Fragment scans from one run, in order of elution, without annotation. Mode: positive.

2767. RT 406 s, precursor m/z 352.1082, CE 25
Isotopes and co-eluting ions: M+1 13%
strong (>30%): 102.1283
medium (5-30%): 97.4785 97.4853

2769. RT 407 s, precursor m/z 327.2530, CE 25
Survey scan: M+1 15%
strong (>30%): 89.0604 95.0864 97.1018 109.1019 127.1120 327.2520

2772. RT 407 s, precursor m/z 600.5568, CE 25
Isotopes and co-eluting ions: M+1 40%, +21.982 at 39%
strong (>30%): 344.3150 600.5576
medium (5-30%): 89.0600 283.2632 494.4919 580.5660
weak (<5%): 89.9516 94.9467 177.1109 429.4337

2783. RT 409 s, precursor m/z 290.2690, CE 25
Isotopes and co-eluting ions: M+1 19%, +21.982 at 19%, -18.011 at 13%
strong (>30%): 290.2677
medium (5-30%): 90.9771 129.1315 164.8555 242.2481 243.7817 251.0973

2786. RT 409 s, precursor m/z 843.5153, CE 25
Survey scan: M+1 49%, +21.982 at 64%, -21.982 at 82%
strong (>30%): 459.2486 505.2334 843.5132
medium (5-30%): 120.9666 176.9925 184.0735 195.0036 339.2896 407.2558 425.2659 441.2358 487.2231 825.5033

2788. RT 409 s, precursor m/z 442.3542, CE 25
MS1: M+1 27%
strong (>30%): 442.3542
medium (5-30%): 91.0549 350.2902
weak (<5%): 241.7375 276.1980 390.7301

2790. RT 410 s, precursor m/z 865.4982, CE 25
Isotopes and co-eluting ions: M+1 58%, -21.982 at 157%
strong (>30%): 463.2197 509.2046 865.4979
medium (5-30%): 567.2035
weak (<5%): 127.0099

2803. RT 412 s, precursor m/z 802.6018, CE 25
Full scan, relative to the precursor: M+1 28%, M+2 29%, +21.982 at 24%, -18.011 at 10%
strong (>30%): 184.0736
medium (5-30%): 185.0769 222.0889
weak (<5%): 86.0969 513.8999

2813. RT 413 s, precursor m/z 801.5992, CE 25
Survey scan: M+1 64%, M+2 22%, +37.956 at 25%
strong (>30%): 184.0735
medium (5-30%): 222.0896
weak (<5%): 86.0971 146.9816

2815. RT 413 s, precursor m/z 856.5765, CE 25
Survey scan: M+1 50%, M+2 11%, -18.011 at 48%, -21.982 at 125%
strong (>30%): 856.5782
medium (5-30%): 184.0740
weak (<5%): 96.9142 127.0617 179.0238 344.2500 447.7379 593.5727

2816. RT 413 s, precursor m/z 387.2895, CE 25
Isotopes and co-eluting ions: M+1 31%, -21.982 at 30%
strong (>30%): 93.0703 95.0864 179.0579 203.7731 387.2883

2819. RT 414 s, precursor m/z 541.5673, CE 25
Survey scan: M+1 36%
strong (>30%): 256.2635 284.2947 312.3261 541.5667

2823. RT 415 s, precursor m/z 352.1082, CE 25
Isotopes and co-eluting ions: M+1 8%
strong (>30%): 102.1283
medium (5-30%): 97.4809
weak (<5%): 200.6319 341.7808

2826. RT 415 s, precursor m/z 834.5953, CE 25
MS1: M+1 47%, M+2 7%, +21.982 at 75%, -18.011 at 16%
strong (>30%): 184.0735 236.2366 264.2694 492.4799
medium (5-30%): 93.0222 118.0008 121.8531 132.9627 629.2394 694.9167

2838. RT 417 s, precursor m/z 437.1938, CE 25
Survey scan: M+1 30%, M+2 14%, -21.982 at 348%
strong (>30%): 437.1924
medium (5-30%): 81.5576 97.4809 97.4870 192.9624 218.3337

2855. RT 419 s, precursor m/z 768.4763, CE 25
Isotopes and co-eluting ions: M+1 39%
strong (>30%): 146.9819 517.4219 641.4157 700.4886
medium (5-30%): 86.0970 184.0733 276.9394 322.0615 453.6562 490.1084 495.4395
weak (<5%): 154.8613

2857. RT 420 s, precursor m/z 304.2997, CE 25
strong (>30%): 304.3002
medium (5-30%): 154.1760
weak (<5%): 96.9321

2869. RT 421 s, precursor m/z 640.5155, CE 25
strong (>30%): 223.0638 299.0616 338.3418 383.1013 640.5156
medium (5-30%): 88.0766 119.0892 225.0432 281.0533 297.0819 327.0916
weak (<5%): 283.0307 285.0110 355.0715 401.1120 568.8734 601.6406

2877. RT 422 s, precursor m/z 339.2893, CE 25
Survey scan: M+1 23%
strong (>30%): 83.0861 339.2888
medium (5-30%): 81.0706 95.0862 97.0658 97.1018 109.1013 121.1014 135.1172 138.9046 149.9073 173.8285 197.0720 224.2224 313.3313 322.3227

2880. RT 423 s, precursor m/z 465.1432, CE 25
strong (>30%): 222.2217 223.2267
medium (5-30%): 210.2217 211.2270 240.2329 241.2365 362.0288 432.0843
weak (<5%): 360.0253

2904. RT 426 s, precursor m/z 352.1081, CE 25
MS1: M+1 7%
strong (>30%): 102.1282
medium (5-30%): 97.4834 167.8795 188.4370

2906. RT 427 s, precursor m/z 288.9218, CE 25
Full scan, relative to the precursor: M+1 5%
strong (>30%): 90.9773 220.9350
medium (5-30%): 97.4815 253.5117
weak (<5%): 90.7483 96.3780 97.4384 114.0593

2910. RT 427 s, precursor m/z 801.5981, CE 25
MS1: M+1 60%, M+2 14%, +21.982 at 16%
strong (>30%): 184.0734
medium (5-30%): 86.0970 222.0888

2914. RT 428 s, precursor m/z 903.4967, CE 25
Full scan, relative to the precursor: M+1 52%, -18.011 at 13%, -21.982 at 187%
strong (>30%): 286.9905 903.4957

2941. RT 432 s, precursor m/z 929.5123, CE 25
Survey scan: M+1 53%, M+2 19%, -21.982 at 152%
strong (>30%): 286.9904 929.5117

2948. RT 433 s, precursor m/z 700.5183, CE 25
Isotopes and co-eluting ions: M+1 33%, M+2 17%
strong (>30%): 146.9820 256.2635 700.5172
medium (5-30%): 86.0971 274.2743 427.2523 495.4398 517.4213 549.7271 641.4113
weak (<5%): 79.9323 355.4268 413.2020 679.2906

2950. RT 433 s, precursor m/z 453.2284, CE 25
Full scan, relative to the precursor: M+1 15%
strong (>30%): 102.1282
medium (5-30%): 97.4804
weak (<5%): 89.5337 129.5261 189.7216 225.6810

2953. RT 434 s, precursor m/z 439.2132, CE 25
strong (>30%): 88.1127 102.1283
medium (5-30%): 240.7846 248.8192

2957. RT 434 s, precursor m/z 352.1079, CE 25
strong (>30%): 102.1282
medium (5-30%): 340.3329
weak (<5%): 324.2404

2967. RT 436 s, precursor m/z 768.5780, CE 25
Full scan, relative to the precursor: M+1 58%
strong (>30%): 88.1127
medium (5-30%): 184.0734

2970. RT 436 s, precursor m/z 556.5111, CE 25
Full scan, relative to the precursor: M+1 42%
strong (>30%): 283.2629 300.2707 556.5123
medium (5-30%): 89.0604 133.0857 282.2601 400.0579

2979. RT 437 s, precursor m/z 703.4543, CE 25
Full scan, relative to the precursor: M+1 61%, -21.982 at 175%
strong (>30%): 703.4531
medium (5-30%): 184.0735
weak (<5%): 146.0491 185.0768 186.0775 494.8566

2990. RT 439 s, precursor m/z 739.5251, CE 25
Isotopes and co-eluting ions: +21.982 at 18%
strong (>30%): 184.0733
medium (5-30%): 151.8112 185.0768 359.0719

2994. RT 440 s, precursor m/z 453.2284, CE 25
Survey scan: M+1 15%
strong (>30%): 102.1282
weak (<5%): 80.9534 394.2625

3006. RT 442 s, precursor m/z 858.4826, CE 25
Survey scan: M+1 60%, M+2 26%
strong (>30%): 119.0859 427.2519
medium (5-30%): 133.0651 413.2163
weak (<5%): 111.0445 129.0551 135.0807

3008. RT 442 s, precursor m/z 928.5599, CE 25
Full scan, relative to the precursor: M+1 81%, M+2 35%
strong (>30%): 88.1127

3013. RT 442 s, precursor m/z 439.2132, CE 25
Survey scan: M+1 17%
strong (>30%): 88.1127 102.1283
medium (5-30%): 79.8114 97.4831 97.6148 162.6790 355.1158

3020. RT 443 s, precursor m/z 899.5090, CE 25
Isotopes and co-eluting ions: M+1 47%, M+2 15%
strong (>30%): 94.8635 174.1331 182.0681 399.2266 655.6768 769.7859

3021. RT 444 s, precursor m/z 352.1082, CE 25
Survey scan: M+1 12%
strong (>30%): 102.1282
medium (5-30%): 97.4793 97.4856

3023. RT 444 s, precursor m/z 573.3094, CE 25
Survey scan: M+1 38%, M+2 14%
strong (>30%): 79.1240 93.2531 93.4002 97.4831 102.4078 145.8542 151.6085 207.2695 235.1125 427.2513

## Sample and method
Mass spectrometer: Thermo Q Exactive Orbitrap
Sample: method: positive ion mode; run type: pooled QC; sample source: Renal cancer cells (RCC4) Factor Value[Ion; chromatography: Reversed phase; ACQUITY UPLC CSH C18 (150 x 2.1mm,1.7um); material: Renal cancer cells (RCC4)
Data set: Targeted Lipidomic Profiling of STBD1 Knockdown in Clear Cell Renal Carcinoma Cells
